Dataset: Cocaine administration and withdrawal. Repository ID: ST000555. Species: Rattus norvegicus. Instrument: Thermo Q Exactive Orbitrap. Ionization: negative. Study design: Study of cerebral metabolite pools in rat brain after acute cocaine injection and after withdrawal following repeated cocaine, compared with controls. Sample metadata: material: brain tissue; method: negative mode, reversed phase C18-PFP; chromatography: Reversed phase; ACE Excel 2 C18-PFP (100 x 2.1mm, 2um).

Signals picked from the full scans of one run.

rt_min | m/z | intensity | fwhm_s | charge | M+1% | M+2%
1.97 | 533.1 | 2.2e4 | 2 | 1 | 27 | -
1.97 | 306.1 | 1.4e4 | 2 | 1 | 20 | -
1.97 | 488.3 | 1.1e4 | 3 | - | - | -
1.97 | 555.2 | 9.5e3 | 2 | - | - | -
1.97 | 541.3 | 8.9e3 | 2 | - | - | -
1.97 | 653.1 | 7.5e3 | 4 | - | - | -
1.97 | 842.2 | 6.8e3 | 3 | 1 | 69 | -
1.97 | 278.2 | 6.4e3 | 2 | - | - | -
1.97 | 312.1 | 6.4e3 | 2 | - | - | -
1.97 | 725.9 | 5.5e3 | 4 | - | - | -
1.98 | 823.2 | 1.5e4 | 2 | 1 | 36 | 25
1.98 | 361.0 | 1.0e4 | 3 | - | - | -
1.98 | 300.1 | 1.0e4 | 2 | - | - | -
1.99 | 283.2 | 1.1e4 | 4 | - | - | -
1.99 | 752.5 | 8.8e3 | 4 | - | - | -
1.99 | 186.1 | 5.7e3 | 2 | - | - | -
1.99 | 680.3 | 3.5e4 | 3 | 1 | 63 | 17
1.99 | 194.1 | 2.5e4 | 2 | - | - | -
1.99 | 477.3 | 1.0e4 | 2 | 1 | 28 | -
1.99 | 775.7 | 1.0e4 | 1 | - | - | -
2.00 | 592.2 | 1.7e4 | 3 | 1 | 48 | -
2.00 | 705.5 | 1.4e4 | 2 | 1 | 34 | -
2.00 | 251.1 | 1.2e4 | 2 | - | - | -
2.00 | 725.1 | 6.5e3 | 7 | - | - | -
2.01 | 528.1 | 5.7e3 | 4 | 1 | 32 | -
2.01 | 331.1 | 5.4e3 | 2 | - | - | -
2.01 | 961.2 | 5.4e3 | 4 | - | - | -
2.02 | 590.3 | 2.0e4 | 3 | 1 | 40 | -
2.02 | 716.5 | 1.7e4 | 2 | 1 | 40 | -
2.02 | 178.0 | 1.4e4 | 2 | - | - | -
2.02 | 745.2 | 1.2e4 | 2 | - | - | -
2.02 | 569.4 | 6.2e3 | 2 | - | - | -
2.03 | 313.1 | 2.9e4 | 2 | - | - | -
2.03 | 416.2 | 2.8e4 | 2 | 1 | 35 | -
2.03 | 173.0 | 1.6e4 | 2 | - | - | -
2.03 | 311.1 | 1.3e4 | 2 | - | - | -
2.03 | 810.2 | 1.3e4 | 2 | 1 | 57 | -
2.04 | 179.1 | 1.9e4 | 2 | - | - | -
2.04 | 438.0 | 1.5e4 | 3 | - | - | -
2.04 | 406.3 | 1.1e4 | 2 | - | - | -
2.04 | 135.0 | 1.0e4 | 6 | - | - | -
2.04 | 425.2 | 7.6e3 | 2 | - | - | -
2.04 | 493.2 | 6.3e3 | 3 | - | - | -
2.04 | 116.1 | 6.0e3 | 2 | - | - | -
2.04 | 450.3 | 5.5e3 | 3 | 1 | 44 | -
2.05 | 754.2 | 3.7e4 | 2 | 1 | 48 | 11
2.05 | 411.1 | 2.4e4 | 2 | - | - | -
2.05 | 540.2 | 2.2e4 | 2 | 1 | 41 | -
2.05 | 930.1 | 2.0e4 | 2 | 1 | 43 | -
2.05 | 776.4 | 1.4e4 | 2 | - | - | -
2.05 | 493.9 | 1.2e4 | 1 | 1 | 29 | -
2.05 | 622.2 | 1.2e4 | 3 | 1 | 41 | -
2.05 | 616.2 | 1.1e4 | 2 | - | - | -
2.05 | 564.0 | 8.4e3 | 2 | - | - | -
2.05 | 430.2 | 5.9e3 | 3 | - | - | -
2.05 | 934.9 | 5.6e3 | 2 | - | - | -
2.06 | 337.1 | 2.0e4 | 2 | 1 | 14 | -
2.06 | 728.5 | 1.4e4 | 6 | - | - | -
2.07 | 182.0 | 2.1e4 | 2 | - | - | -
2.07 | 502.1 | 1.5e4 | 2 | - | - | -
2.07 | 129.1 | 1.2e4 | 3 | - | - | -
2.07 | 486.4 | 7.3e3 | 2 | 1 | 39 | -
2.07 | 740.0 | 6.4e3 | 2 | - | - | -
2.07 | 217.2 | 5.5e3 | 3 | - | - | -
2.07 | 680.3 | 3.6e4 | 2 | 1 | 41 | -
2.07 | 549.2 | 2.2e4 | 2 | 1 | 33 | -
2.07 | 420.3 | 6.5e3 | 2 | - | - | -
2.07 | 485.5 | 6.4e3 | 3 | - | - | -
2.07 | 702.3 | 6.1e3 | 2 | - | - | -
2.08 | 395.2 | 2.5e4 | 2 | 1 | 19 | -
2.08 | 434.1 | 1.3e4 | 2 | - | - | -
2.08 | 221.1 | 1.2e4 | 2 | - | - | -
2.08 | 455.3 | 1.1e4 | 2 | - | - | -
2.08 | 267.2 | 7.4e3 | 4 | - | - | -
2.08 | 584.1 | 6.3e3 | 3 | 1 | 43 | -
2.08 | 201.1 | 6.0e3 | 2 | - | - | -
2.08 | 480.2 | 5.9e3 | 2 | - | - | -
2.08 | 898.4 | 5.5e3 | 2 | - | - | -
2.09 | 514.3 | 1.1e4 | 4 | - | - | -
2.09 | 721.7 | 7.5e3 | 3 | - | - | -
2.09 | 488.2 | 6.1e3 | 3 | 1 | 30 | -
2.10 | 144.0 | 3.1e4 | 2 | - | - | -
2.10 | 376.9 | 2.0e4 | 2 | - | - | -
2.10 | 864.1 | 1.5e4 | 3 | 1 | 55 | -
2.10 | 537.1 | 1.3e4 | 2 | 1 | 51 | -
2.10 | 236.1 | 1.3e4 | 2 | - | - | -
2.10 | 165.1 | 1.2e4 | 2 | - | - | -
2.10 | 424.1 | 1.1e4 | 2 | - | - | -
2.10 | 689.8 | 8.1e3 | 2 | - | - | -
2.10 | 691.0 | 7.7e3 | 3 | - | - | -
2.10 | 164.1 | 7.6e3 | 3 | - | - | -
2.10 | 260.1 | 2.7e4 | 2 | 1 | 25 | 10
2.10 | 675.2 | 2.2e4 | 2 | 1 | 48 | -
2.10 | 677.3 | 1.5e4 | 2 | 1 | 43 | -
2.10 | 212.1 | 1.1e4 | 2 | - | - | -
2.10 | 101.1 | 7.0e3 | 32 | - | - | -
2.10 | 181.1 | 5.4e3 | 2 | - | - | -
2.11 | 615.1 | 1.3e4 | 2 | - | - | -
2.11 | 348.1 | 9.9e3 | 3 | - | - | -
2.12 | 288.2 | 2.9e4 | 3 | 1 | 18 | -
2.12 | 576.2 | 2.6e4 | 2 | 1 | 38 | -
2.12 | 845.1 | 1.5e4 | 2 | 1 | 43 | -
2.12 | 705.2 | 9.3e3 | 1 | - | - | -
2.12 | 614.5 | 7.2e3 | 4 | - | - | -
2.13 | 944.9 | 1.7e4 | 1 | 1 | 49 | -
2.13 | 598.1 | 1.5e4 | 2 | - | - | -
2.13 | 943.4 | 1.3e4 | 2 | - | - | -
2.13 | 378.2 | 1.1e4 | 2 | - | - | -
2.13 | 735.2 | 1.1e4 | 2 | - | - | -
2.13 | 737.3 | 1.0e4 | 2 | 1 | 65 | -
2.13 | 759.1 | 1.0e4 | 3 | - | - | -
2.13 | 557.3 | 6.8e3 | 6 | - | - | -
2.13 | 194.2 | 3.7e4 | 2 | - | - | -
2.13 | 563.2 | 2.2e4 | 2 | - | - | -
2.13 | 394.2 | 1.2e4 | 2 | - | - | -
2.13 | 153.1 | 8.2e3 | 2 | - | - | -
2.13 | 795.0 | 8.1e3 | 2 | - | - | -
2.13 | 835.1 | 7.1e3 | 3 | 1 | 69 | -
2.13 | 983.1 | 6.3e3 | 4 | - | - | -
2.13 | 921.2 | 6.2e3 | 2 | - | - | -
2.13 | 625.2 | 6.1e3 | 5 | - | - | -
2.13 | 744.0 | 6.1e3 | 3 | - | - | -
2.13 | 920.5 | 6.0e3 | 2 | - | - | -
2.13 | 785.7 | 5.8e3 | 4 | - | - | -
2.13 | 963.3 | 5.8e3 | 2 | - | - | -
2.14 | 772.9 | 2.1e4 | 3 | 1 | 45 | -
2.14 | 392.1 | 2.0e4 | 2 | 1 | 22 | -
2.14 | 692.1 | 1.1e4 | 2 | 1 | 56 | -
2.14 | 297.1 | 1.0e4 | 2 | - | - | -
2.14 | 523.9 | 1.0e4 | 5 | - | - | -
2.14 | 455.2 | 9.9e3 | 2 | - | - | -
2.14 | 811.9 | 8.7e3 | 2 | 1 | 48 | -
2.14 | 736.2 | 8.6e3 | 5 | - | - | -
2.14 | 321.1 | 7.6e3 | 2 | - | - | -
2.14 | 833.4 | 6.9e3 | 4 | - | - | -
2.14 | 661.8 | 6.8e3 | 5 | - | - | -
2.14 | 213.2 | 6.6e3 | 13 | - | - | -
2.14 | 191.1 | 5.8e3 | 2 | - | - | -
2.14 | 759.8 | 5.7e3 | 3 | - | - | -
2.15 | 396.3 | 3.8e4 | 2 | - | - | -
2.15 | 859.4 | 3.1e4 | 4 | - | - | -
2.15 | 761.2 | 1.9e4 | 2 | 1 | 54 | -
2.15 | 254.1 | 1.7e4 | 2 | - | - | -
2.15 | 998.4 | 1.4e4 | 5 | 1 | 47 | -
2.15 | 626.9 | 1.1e4 | 2 | - | - | -
2.15 | 474.3 | 1.1e4 | 2 | - | - | -
2.15 | 438.2 | 1.1e4 | 3 | - | - | -
2.15 | 967.9 | 8.0e3 | 4 | - | - | -
2.15 | 398.3 | 7.8e3 | 2 | - | - | -
2.15 | 312.1 | 7.7e3 | 2 | - | - | -
2.15 | 529.1 | 7.4e3 | 3 | 1 | 52 | -
2.15 | 691.7 | 7.2e3 | 3 | - | - | -
2.15 | 954.2 | 6.6e3 | 5 | - | - | -
2.15 | 372.2 | 6.4e3 | 5 | - | - | -
2.15 | 891.2 | 6.1e3 | 4 | - | - | -
2.15 | 270.2 | 5.9e3 | 3 | - | - | -
2.15 | 689.4 | 5.8e3 | 2 | - | - | -
2.15 | 361.2 | 5.6e3 | 3 | - | - | -
2.15 | 894.2 | 5.6e3 | 1 | - | - | -
2.15 | 561.0 | 2.7e4 | 2 | - | - | -
2.15 | 316.2 | 2.5e4 | 2 | 1 | 16 | -
2.15 | 253.1 | 2.4e4 | 2 | - | - | -
2.15 | 647.3 | 2.2e4 | 2 | - | - | -
2.15 | 275.1 | 2.2e4 | 2 | - | - | -
2.15 | 686.5 | 2.1e4 | 2 | 1 | 48 | -
2.15 | 596.1 | 2.0e4 | 2 | 1 | 21 | -
2.15 | 854.2 | 1.6e4 | 2 | - | - | -
2.15 | 335.2 | 1.5e4 | 2 | 1 | 35 | -
2.15 | 599.0 | 1.5e4 | 2 | 1 | 29 | -
2.15 | 306.2 | 1.4e4 | 2 | - | - | -
2.15 | 349.2 | 1.3e4 | 3 | - | - | -
2.15 | 720.3 | 1.3e4 | 4 | - | - | -
2.15 | 642.5 | 1.1e4 | 1 | - | - | -
2.15 | 608.2 | 1.1e4 | 3 | - | - | -
2.15 | 858.3 | 1.0e4 | 2 | - | - | -
2.15 | 721.3 | 1.0e4 | 4 | - | - | -
2.15 | 626.0 | 1.0e4 | 2 | - | - | -
2.15 | 593.3 | 9.8e3 | 2 | - | - | -
2.15 | 475.2 | 8.8e3 | 3 | - | - | -
2.15 | 231.2 | 8.1e3 | 2 | - | - | -
2.15 | 528.5 | 7.2e3 | 4 | - | - | -
2.15 | 619.2 | 7.1e3 | 5 | - | - | -
2.15 | 559.1 | 7.0e3 | 4 | - | - | -
2.15 | 660.2 | 7.0e3 | 2 | - | - | -
2.15 | 589.4 | 6.9e3 | 2 | - | - | -
2.15 | 665.3 | 5.7e3 | 3 | - | - | -
2.16 | 638.4 | 3.6e4 | 2 | - | - | -
2.16 | 434.2 | 3.4e4 | 2 | 1 | 22 | -
2.16 | 639.4 | 2.5e4 | 2 | 1 | 50 | -
2.16 | 863.4 | 1.4e4 | 4 | - | - | -
2.16 | 850.3 | 1.2e4 | 2 | - | - | -
2.16 | 583.2 | 1.1e4 | 2 | 1 | 55 | -
2.16 | 206.1 | 1.1e4 | 2 | - | - | -
2.16 | 548.3 | 9.8e3 | 1 | - | - | -
2.16 | 856.4 | 9.0e3 | 2 | - | - | -
2.16 | 849.3 | 8.6e3 | 2 | - | - | -
2.16 | 450.3 | 8.4e3 | 4 | - | - | -
2.16 | 314.3 | 8.2e3 | 3 | - | - | -
2.16 | 678.1 | 7.8e3 | 2 | - | - | -
2.16 | 617.2 | 6.7e3 | 2 | - | - | -
2.16 | 433.3 | 6.0e3 | 3 | - | - | -
2.16 | 320.1 | 5.9e3 | 3 | - | - | -
2.16 | 485.3 | 5.8e3 | 2 | - | - | -
2.16 | 993.8 | 5.5e3 | 5 | - | - | -
2.16 | 828.2 | 5.4e3 | 2 | - | - | -
2.17 | 568.1 | 2.2e4 | 4 | - | - | -
2.17 | 248.9 | 1.9e4 | 2 | - | - | -
2.17 | 827.5 | 1.9e4 | 2 | - | - | -
2.17 | 844.2 | 1.8e4 | 2 | - | - | -
2.17 | 384.2 | 1.3e4 | 3 | - | - | -
2.17 | 591.2 | 1.0e4 | 3 | - | - | -
2.17 | 463.3 | 9.6e3 | 4 | - | - | -
2.17 | 252.3 | 6.2e3 | 3 | - | - | -
2.17 | 179.1 | 6.2e3 | 3 | - | - | -
2.17 | 668.2 | 6.0e3 | 3 | - | - | -
2.17 | 795.4 | 5.8e3 | 4 | - | - | -
2.17 | 706.0 | 3.5e4 | 2 | 1 | 24 | 10
2.17 | 340.1 | 3.1e4 | 2 | 1 | 18 | -
2.17 | 301.1 | 2.1e4 | 3 | - | - | -
2.17 | 611.0 | 2.0e4 | 3 | 1 | 36 | 15
2.17 | 178.1 | 1.9e4 | 2 | - | - | -
2.17 | 864.2 | 1.3e4 | 2 | 1 | 78 | -
2.17 | 637.4 | 1.3e4 | 3 | - | - | -
2.17 | 782.9 | 1.1e4 | 4 | - | - | -
2.17 | 860.3 | 1.0e4 | 4 | - | - | -
2.17 | 610.2 | 1.0e4 | 2 | - | - | -
2.17 | 302.1 | 9.4e3 | 2 | - | - | -
2.17 | 116.1 | 9.1e3 | 2 | - | - | -
2.17 | 868.1 | 8.6e3 | 3 | 1 | 58 | -
2.17 | 463.0 | 8.1e3 | 6 | - | - | -
2.17 | 609.4 | 8.0e3 | 2 | - | - | -
2.17 | 250.0 | 7.9e3 | 2 | - | - | -
2.17 | 680.2 | 7.7e3 | 5 | - | - | -
2.17 | 885.1 | 7.6e3 | 5 | - | - | -
2.17 | 884.4 | 7.4e3 | 2 | - | - | -
2.17 | 315.3 | 7.3e3 | 5 | - | - | -
2.17 | 673.2 | 7.1e3 | 3 | 1 | 61 | -
2.17 | 940.5 | 6.7e3 | 3 | - | - | -
2.17 | 817.3 | 6.6e3 | 2 | - | - | -
2.17 | 640.2 | 6.5e3 | 4 | - | - | -
2.17 | 538.5 | 6.1e3 | 2 | - | - | -
2.17 | 965.5 | 5.6e3 | 5 | - | - | -
2.17 | 982.4 | 5.5e3 | 4 | - | - | -
2.18 | 445.2 | 2.2e4 | 2 | 1 | 29 | 18
2.18 | 562.1 | 1.7e4 | 3 | - | - | -
2.18 | 339.3 | 1.5e4 | 3 | - | - | -
2.18 | 350.3 | 1.5e4 | 2 | 1 | 22 | -
2.18 | 631.0 | 1.2e4 | 1 | - | - | -
2.18 | 783.5 | 9.4e3 | 2 | - | - | -
2.18 | 524.3 | 8.2e3 | 6 | - | - | -
2.18 | 973.6 | 7.2e3 | 2 | - | - | -
2.18 | 977.8 | 6.8e3 | 2 | - | - | -
2.18 | 630.3 | 6.7e3 | 3 | - | - | -
2.18 | 385.1 | 6.4e3 | 3 | - | - | -
2.18 | 899.4 | 6.3e3 | 2 | 1 | 62 | -
2.18 | 883.4 | 6.0e3 | 4 | - | - | -
2.18 | 313.9 | 5.9e3 | 3 | - | - | -
2.18 | 719.7 | 5.9e3 | 5 | - | - | -
2.18 | 656.1 | 5.6e3 | 4 | - | - | -
2.18 | 857.1 | 5.6e3 | 2 | - | - | -
2.18 | 515.3 | 5.5e3 | 4 | - | - | -
2.19 | 724.2 | 1.5e4 | 2 | 1 | 57 | -
2.19 | 653.2 | 1.2e4 | 2 | - | - | -
2.19 | 330.2 | 1.2e4 | 2 | 1 | 22 | -
2.19 | 904.4 | 1.2e4 | 2 | - | - | -
2.19 | 473.2 | 7.9e3 | 7 | - | - | -
2.19 | 520.3 | 7.9e3 | 5 | - | - | -
2.19 | 741.0 | 7.7e3 | 2 | 1 | 38 | -
2.19 | 506.2 | 7.6e3 | 3 | - | - | -
2.19 | 281.2 | 7.5e3 | 4 | - | - | -
2.19 | 324.2 | 6.8e3 | 4 | - | - | -
2.19 | 669.0 | 6.6e3 | 5 | - | - | -
2.19 | 444.1 | 6.5e3 | 4 | - | - | -
2.19 | 582.1 | 6.4e3 | 3 | - | - | -
2.19 | 527.1 | 6.1e3 | 3 | - | - | -
2.20 | 258.0 | 3.8e4 | 2 | 1 | 12 | -
2.20 | 260.2 | 2.2e4 | 2 | 1 | 20 | -
2.20 | 420.2 | 1.3e4 | 2 | - | - | -
2.20 | 694.3 | 8.9e3 | 3 | 1 | 53 | -
2.20 | 580.2 | 6.7e3 | 2 | - | - | -
2.20 | 505.2 | 6.2e3 | 4 | - | - | -
2.20 | 265.1 | 5.7e3 | 3 | - | - | -
2.20 | 288.2 | 9.5e3 | 3 | 1 | 30 | -
2.21 | 830.3 | 1.7e4 | 3 | - | - | -
2.21 | 276.1 | 1.1e4 | 2 | - | - | -
2.21 | 866.2 | 6.3e3 | 5 | - | - | -
2.22 | 830.0 | 2.7e4 | 4 | 1 | 50 | -
2.22 | 297.1 | 2.3e4 | 2 | 1 | 16 | -
2.22 | 713.0 | 1.4e4 | 2 | 1 | 47 | -
2.23 | 654.3 | 9.7e3 | 3 | - | - | -
2.23 | 227.2 | 7.3e3 | 3 | - | - | -
2.23 | 378.2 | 6.2e3 | 2 | - | - | -
2.24 | 416.1 | 3.4e4 | 2 | 1 | 32 | -
2.24 | 651.1 | 2.7e4 | 2 | - | - | -
2.24 | 458.1 | 1.2e4 | 5 | - | - | -
2.24 | 461.2 | 9.8e3 | 2 | 1 | 38 | -
2.24 | 732.7 | 1.6e4 | 3 | 1 | 20 | -
2.24 | 414.2 | 1.4e4 | 2 | - | - | -
2.24 | 607.3 | 1.1e4 | 3 | - | - | -
2.24 | 606.1 | 7.5e3 | 2 | - | - | -
2.24 | 662.1 | 6.8e3 | 3 | - | - | -
2.24 | 839.1 | 5.9e3 | 3 | - | - | -
2.24 | 460.3 | 5.4e3 | 3 | - | - | -
2.25 | 608.0 | 3.6e4 | 2 | 1 | 30 | 15
2.25 | 373.1 | 1.8e4 | 2 | 1 | 28 | -
2.25 | 731.9 | 1.4e4 | 3 | - | - | -
2.25 | 783.0 | 1.1e4 | 4 | - | - | -
2.25 | 973.4 | 7.8e3 | 1 | - | - | -
2.25 | 782.2 | 6.4e3 | 5 | - | - | -
2.26 | 782.6 | 2.1e4 | 3 | - | - | -
2.26 | 367.2 | 1.2e4 | 2 | - | - | -
2.26 | 521.2 | 9.4e3 | 3 | - | - | -
2.26 | 271.2 | 7.9e3 | 2 | - | - | -
2.27 | 282.2 | 2.1e4 | 2 | - | - | -
2.27 | 176.1 | 1.8e4 | 3 | 1 | 15 | -
2.27 | 192.1 | 1.6e4 | 3 | - | - | -
2.27 | 455.1 | 1.4e4 | 2 | 1 | 40 | -
2.27 | 172.1 | 1.2e4 | 2 | - | - | -
2.27 | 352.3 | 7.7e3 | 2 | - | - | -
2.27 | 443.9 | 7.5e3 | 3 | - | - | -
2.27 | 411.2 | 7.1e3 | 3 | - | - | -
2.27 | 893.0 | 6.7e3 | 4 | - | - | -
2.27 | 894.1 | 6.1e3 | 7 | - | - | -
2.27 | 750.1 | 6.0e3 | 3 | - | - | -
2.28 | 712.3 | 1.5e4 | 3 | - | - | -
2.28 | 592.2 | 6.3e3 | 2 | - | - | -
2.28 | 721.3 | 6.1e3 | 5 | - | - | -
2.28 | 784.2 | 3.0e4 | 2 | 1 | 31 | 12
2.28 | 713.1 | 1.5e4 | 2 | - | - | -
2.29 | 450.2 | 2.6e4 | 5 | 1 | 29 | -
2.29 | 397.2 | 1.4e4 | 2 | - | - | -
2.29 | 384.2 | 9.0e3 | 2 | 1 | 37 | -
2.29 | 863.0 | 6.5e3 | 4 | - | - | -
2.29 | 269.2 | 5.5e3 | 2 | - | - | -
2.30 | 807.0 | 1.2e4 | 3 | 1 | 32 | -
2.30 | 396.2 | 9.7e3 | 4 | - | - | -
2.30 | 806.2 | 9.7e3 | 3 | - | - | -
2.30 | 818.2 | 6.1e3 | 3 | - | - | -
2.31 | 932.2 | 8.3e3 | 4 | - | - | -
2.31 | 494.1 | 6.4e3 | 2 | - | - | -
2.31 | 550.3 | 1.7e4 | 2 | 1 | 32 | -
2.31 | 328.1 | 1.1e4 | 2 | - | - | -
2.31 | 299.1 | 9.9e3 | 2 | - | - | -
2.31 | 416.1 | 9.1e3 | 2 | - | - | -
2.31 | 506.2 | 7.6e3 | 2 | - | - | -
2.31 | 287.1 | 7.2e3 | 2 | - | - | -
2.31 | 862.2 | 6.2e3 | 5 | - | - | -
2.31 | 854.1 | 5.6e3 | 3 | 1 | 43 | -
2.31 | 657.2 | 5.6e3 | 4 | - | - | -
2.32 | 358.0 | 2.0e4 | 2 | - | - | -
2.32 | 233.1 | 1.7e4 | 2 | - | - | -
2.32 | 658.0 | 1.4e4 | 1 | 1 | 46 | 18
2.32 | 376.1 | 1.0e4 | 3 | - | - | -
2.32 | 717.2 | 1.0e4 | 3 | - | - | -
2.32 | 253.1 | 8.8e3 | 2 | - | - | -
2.32 | 417.2 | 6.7e3 | 4 | - | - | -
2.32 | 680.2 | 5.6e3 | 2 | - | - | -
2.33 | 258.1 | 3.2e4 | 2 | 1 | 17 | -
2.33 | 398.2 | 1.2e4 | 2 | - | - | -
2.33 | 265.2 | 9.4e3 | 2 | - | - | -
2.33 | 694.1 | 7.8e3 | 3 | - | - | -
2.34 | 418.2 | 1.0e4 | 2 | - | - | -
2.34 | 388.2 | 5.8e3 | 6 | - | - | -
2.34 | 667.8 | 5.8e3 | 2 | - | - | -
2.34 | 715.0 | 5.6e3 | 2 | - | - | -
2.35 | 221.1 | 7.2e3 | 2 | - | - | -
2.35 | 666.2 | 8.2e3 | 3 | - | - | -
2.35 | 477.2 | 7.1e3 | 2 | 1 | 49 | -
2.36 | 248.0 | 3.0e4 | 2 | 1 | 24 | -
2.36 | 988.4 | 5.8e3 | 4 | - | - | -
2.37 | 204.0 | 1.0e4 | 2 | - | - | -
2.37 | 330.2 | 9.9e3 | 2 | - | - | -
2.37 | 310.2 | 9.8e3 | 2 | - | - | -
2.37 | 971.6 | 6.2e3 | 3 | 1 | 64 | -
2.37 | 740.1 | 6.1e3 | 4 | - | - | -
2.37 | 796.0 | 5.7e3 | 6 | - | - | -
2.38 | 272.0 | 1.0e4 | 3 | - | - | -
2.38 | 719.1 | 8.1e3 | 3 | - | - | -
2.38 | 765.6 | 2.8e4 | 2 | 1 | 44 | -
2.38 | 326.1 | 2.1e4 | 3 | - | - | -
2.38 | 383.2 | 1.3e4 | 2 | - | - | -
2.38 | 325.1 | 8.2e3 | 2 | - | - | -
2.38 | 648.2 | 8.2e3 | 3 | 1 | 56 | -
2.38 | 178.1 | 6.4e3 | 3 | - | - | -
2.38 | 535.3 | 5.7e3 | 5 | - | - | -
2.38 | 222.1 | 5.7e3 | 3 | - | - | -
2.39 | 572.2 | 1.0e4 | 3 | - | - | -
2.39 | 354.2 | 9.3e3 | 2 | 1 | 31 | -
2.39 | 466.2 | 8.8e3 | 2 | 1 | 47 | -
2.39 | 648.3 | 8.2e3 | 3 | 1 | 56 | -
2.39 | 812.5 | 7.6e3 | 3 | - | - | -
2.39 | 958.2 | 5.6e3 | 3 | - | - | -
2.40 | 458.1 | 2.0e4 | 2 | 1 | 25 | 12
2.40 | 813.6 | 7.3e3 | 3 | 1 | 52 | -
2.40 | 814.9 | 5.7e3 | 3 | - | - | -
2.41 | 463.3 | 2.2e4 | 2 | 1 | 21 | 26
2.41 | 853.2 | 1.3e4 | 2 | 1 | 43 | -
2.41 | 728.9 | 1.2e4 | 4 | 1 | 59 | -
2.41 | 370.2 | 6.4e3 | 2 | - | - | -
2.42 | 851.1 | 3.1e4 | 2 | - | - | -
